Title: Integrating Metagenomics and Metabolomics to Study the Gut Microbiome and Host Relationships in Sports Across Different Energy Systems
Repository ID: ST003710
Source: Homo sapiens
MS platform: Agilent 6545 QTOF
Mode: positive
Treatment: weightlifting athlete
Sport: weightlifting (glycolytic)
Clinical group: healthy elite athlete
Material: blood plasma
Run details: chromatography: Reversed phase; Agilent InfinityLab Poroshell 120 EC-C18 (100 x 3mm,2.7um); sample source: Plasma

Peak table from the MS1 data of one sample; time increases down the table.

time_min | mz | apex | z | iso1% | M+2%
19.50 | 91.955 | 3.6e3 | - | - | -
19.50 | 105.945 | 2.6e3 | - | - | -
19.50 | 312.802 | 1.9e3 | - | - | -
19.50 | 197.890 | 1.8e3 | - | - | -
19.50 | 113.974 | 1.7e3 | - | - | -
19.50 | 170.866 | 1.7e3 | - | - | -
19.50 | 496.710 | 1.2e3 | - | - | -
19.52 | 90.966 | 5.6e3 | - | - | -
19.52 | 244.867 | 2.2e3 | - | - | -
19.52 | 55.942 | 1.8e3 | - | - | -
19.52 | 53.939 | 1.6e3 | - | - | -
19.52 | 236.878 | 1.5e3 | - | - | -
19.53 | 88.952 | 7.4e3 | - | - | -
19.53 | 100.948 | 5.2e3 | - | - | -
19.53 | 178.872 | 4.0e3 | - | - | -
19.53 | 91.948 | 2.6e3 | - | - | -
19.53 | 144.867 | 2.4e3 | - | - | -
19.53 | 131.974 | 1.7e3 | - | - | -
19.53 | 160.881 | 1.2e3 | - | - | -
19.55 | 218.867 | 7.6e3 | - | - | -
19.55 | 161.870 | 6.5e3 | - | - | -
19.55 | 188.877 | 2.5e3 | - | - | -
19.57 | 88.942 | 3.8e3 | - | - | -
19.57 | 86.937 | 3.5e3 | - | - | -
19.57 | 73.962 | 3.5e3 | - | - | -
19.57 | 177.885 | 1.9e3 | - | - | -
19.57 | 89.959 | 1.8e3 | - | - | -
19.57 | 97.962 | 1.3e3 | - | - | -
19.57 | 248.864 | 1.3e3 | - | - | -
19.57 | 364.792 | 1.2e3 | - | - | -
19.57 | 396.967 | 1.2e3 | - | - | -
19.57 | 90.930 | 1.2e3 | - | - | -
19.58 | 509.719 | 4.0e3 | 1 | 38 | -
19.58 | 74.945 | 2.2e3 | - | - | -
19.58 | 180.887 | 2.0e3 | - | - | -
19.58 | 101.941 | 1.8e3 | - | - | -
19.60 | 87.944 | 2.2e3 | - | - | -
19.60 | 202.872 | 1.6e3 | - | - | -
19.60 | 453.729 | 1.1e3 | - | - | -
19.61 | 230.890 | 1.4e3 | - | - | -
19.61 | 67.999 | 1.4e3 | - | - | -
19.63 | 114.948 | 1.5e3 | - | - | -
19.65 | 105.954 | 2.8e3 | - | - | -
19.65 | 361.794 | 2.1e3 | - | - | -
19.65 | 114.966 | 1.5e3 | - | - | -
19.65 | 104.948 | 1.3e3 | - | - | -
19.66 | 118.955 | 1.2e3 | - | - | -
19.68 | 167.917 | 1.2e3 | - | - | -
19.71 | 105.945 | 2.3e3 | - | - | -
19.73 | 379.785 | 1.1e3 | - | - | -
19.78 | 101.941 | 1.5e3 | - | - | -
19.78 | 113.975 | 1.2e3 | - | - | -
19.81 | 99.958 | 5.8e3 | - | - | -
19.85 | 74.945 | 1.5e3 | - | - | -
19.88 | 69.934 | 1.7e3 | - | - | -
19.96 | 67.998 | 1.3e3 | - | - | -
20.08 | 170.914 | 1.6e3 | - | - | -
20.31 | 79.006 | 1.4e3 | - | - | -
20.31 | 102.954 | 1.2e3 | - | - | -
20.32 | 80.939 | 1.3e3 | - | - | -
20.36 | 119.089 | 1.4e3 | - | - | -
20.36 | 140.951 | 1.3e3 | - | - | -
20.37 | 69.934 | 1.2e3 | - | - | -
20.41 | 60.995 | 1.2e3 | - | - | -
20.42 | 101.949 | 1.3e3 | - | - | -
20.46 | 103.940 | 1.6e3 | - | - | -
20.60 | 119.090 | 1.2e3 | - | - | -
20.62 | 112.100 | 1.1e3 | - | - | -
20.72 | 222.113 | 1.5e3 | - | - | -
20.72 | 98.950 | 1.3e3 | - | - | -
20.75 | 118.967 | 1.3e3 | - | - | -
20.75 | 100.948 | 1.2e3 | - | - | -
20.79 | 91.948 | 1.2e3 | - | - | -
20.85 | 122.054 | 1.1e3 | - | - | -
20.92 | 179.880 | 1.2e3 | - | - | -
20.95 | 97.008 | 2.0e3 | - | - | -
20.95 | 77.039 | 1.3e3 | - | - | -
20.98 | 99.925 | 1.2e3 | - | - | -
21.00 | 381.297 | 1.2e3 | - | - | -
21.03 | 102.013 | 1.6e3 | - | - | -
21.07 | 79.942 | 1.1e3 | - | - | -
21.10 | 122.055 | 1.5e3 | - | - | -
21.15 | 90.958 | 1.7e3 | - | - | -
21.15 | 100.932 | 1.2e3 | - | - | -
21.22 | 96.961 | 1.4e3 | - | - | -
21.22 | 83.929 | 1.2e3 | - | - | -
21.23 | 91.955 | 1.6e3 | - | - | -
21.28 | 99.958 | 2.1e3 | - | - | -
21.33 | 88.942 | 1.2e3 | - | - | -
21.33 | 86.937 | 1.2e3 | - | - | -
21.35 | 73.954 | 1.3e3 | - | - | -
21.51 | 121.072 | 1.3e3 | - | - | -
21.94 | 76.943 | 1.2e3 | - | - | -
